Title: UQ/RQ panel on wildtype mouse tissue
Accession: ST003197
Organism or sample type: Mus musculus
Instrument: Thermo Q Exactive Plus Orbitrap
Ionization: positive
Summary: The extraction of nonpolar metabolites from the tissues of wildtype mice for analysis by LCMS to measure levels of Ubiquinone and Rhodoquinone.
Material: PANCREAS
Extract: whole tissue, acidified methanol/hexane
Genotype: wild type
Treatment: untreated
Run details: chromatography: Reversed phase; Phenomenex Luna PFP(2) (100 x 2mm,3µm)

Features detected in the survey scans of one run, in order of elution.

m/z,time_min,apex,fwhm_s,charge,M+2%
766.771,10.62,1.5e4,3,-,-
857.511,10.62,1.8e4,4,-,-
850.477,10.63,2.5e4,3,-,-
801.673,10.63,2.0e4,4,-,-
874.498,10.63,1.8e4,6,-,-
856.489,10.63,1.8e4,1,-,-
890.617,10.63,2.2e4,1,-,-
907.527,10.64,3.4e4,7,-,-
800.633,10.64,2.1e4,15,-,-
830.552,10.64,1.9e4,3,-,-
829.530,10.64,1.6e4,11,-,-
782.272,10.64,1.7e4,8,-,-
881.511,10.65,2.2e4,3,-,-
852.549,10.65,1.7e4,4,-,-
890.613,10.66,2.4e4,3,-,-
900.548,10.66,1.6e4,3,-,-
877.579,10.66,2.8e4,1,-,-
912.559,10.66,1.6e4,4,-,-
923.500,10.67,1.9e4,5,1,-
928.583,10.67,1.6e4,4,-,-
866.458,10.67,2.2e4,1,-,-
844.614,10.67,1.5e4,8,-,-
908.528,10.68,1.9e4,13,-,-
731.593,10.68,1.8e4,5,-,-
773.595,10.68,3.4e4,43,-,-
815.550,10.68,3.0e4,3,-,-
931.526,10.68,2.1e4,9,-,-
833.597,10.68,3.3e4,11,-,-
779.556,10.68,2.9e4,2,-,-
852.541,10.68,1.6e4,8,-,-
943.479,10.68,1.6e4,7,-,-
798.584,10.68,1.9e4,7,-,-
822.604,10.69,1.7e4,1,-,-
846.619,10.69,1.6e4,7,1,-
828.540,10.69,2.8e4,2,-,-
755.571,10.69,1.9e4,3,-,-
839.561,10.69,1.7e4,4,-,-
822.596,10.69,1.8e4,3,-,-
880.610,10.70,2.9e4,7,-,-
862.541,10.70,2.5e4,13,-,-
852.557,10.70,1.9e4,1,-,-
800.475,10.70,1.5e4,3,-,-
863.560,10.71,2.8e4,2,-,-
890.599,10.71,2.5e4,9,-,-
607.512,10.71,2.1e4,2,-,-
802.469,10.72,1.6e4,1,-,-
730.569,10.72,2.7e4,39,-,-
801.674,10.72,2.1e4,10,-,-
862.552,10.72,2.2e4,1,-,-
923.496,10.72,1.8e4,8,-,-
835.622,10.73,3.4e4,2,-,-
828.543,10.73,2.5e4,1,-,-
857.511,10.73,1.8e4,8,-,-
884.532,10.74,2.2e4,1,-,-
882.480,10.74,3.6e4,37,-,-
850.478,10.74,2.5e4,5,-,-
795.574,10.74,1.9e4,1,-,-
766.769,10.74,1.5e4,4,-,-
763.608,10.74,4.3e4,46,-,-
779.562,10.74,3.2e4,7,-,-
880.609,10.74,3.0e4,10,-,-
883.514,10.74,3.0e4,13,-,-
839.545,10.74,2.1e4,1,-,-
766.828,10.74,1.9e4,4,-,-
665.462,10.74,1.5e4,1,-,-
822.590,10.75,1.6e4,2,-,-
815.702,10.75,3.7e4,1,-,-
911.563,10.75,3.4e4,37,-,-
883.511,10.75,3.2e4,15,-,-
881.508,10.75,1.7e4,8,-,-
846.613,10.75,1.6e4,2,-,-
843.666,10.76,1.7e4,3,-,-
828.525,10.76,2.1e4,1,-,-
884.520,10.76,2.5e4,2,-,-
872.478,10.76,1.6e4,6,-,-
802.670,10.76,1.5e4,12,-,-
877.573,10.77,3.3e4,18,-,-
839.563,10.77,1.6e4,1,-,-
607.511,10.77,2.1e4,3,-,-
874.482,10.77,1.7e4,1,-,-
835.626,10.77,3.6e4,12,-,-
779.561,10.77,3.1e4,24,-,-
850.482,10.77,2.7e4,4,-,-
928.579,10.77,1.7e4,8,-,-
875.487,10.77,1.6e4,1,-,-
828.542,10.78,2.3e4,1,-,-
716.782,10.78,1.6e4,23,-,-
839.546,10.78,2.4e4,1,-,-
795.564,10.78,2.1e4,2,-,-
940.487,10.79,1.7e4,9,-,-
798.591,10.79,1.7e4,2,-,-
852.552,10.79,1.6e4,3,-,-
878.584,10.79,3.6e4,9,-,-
795.572,10.79,2.4e4,7,-,-
826.481,10.80,1.7e4,3,-,-
900.542,10.80,1.7e4,2,-,-
908.517,10.80,1.9e4,1,-,-
856.486,10.81,1.8e4,6,-,-
839.561,10.81,1.8e4,2,-,-
782.272,10.81,1.6e4,7,-,-
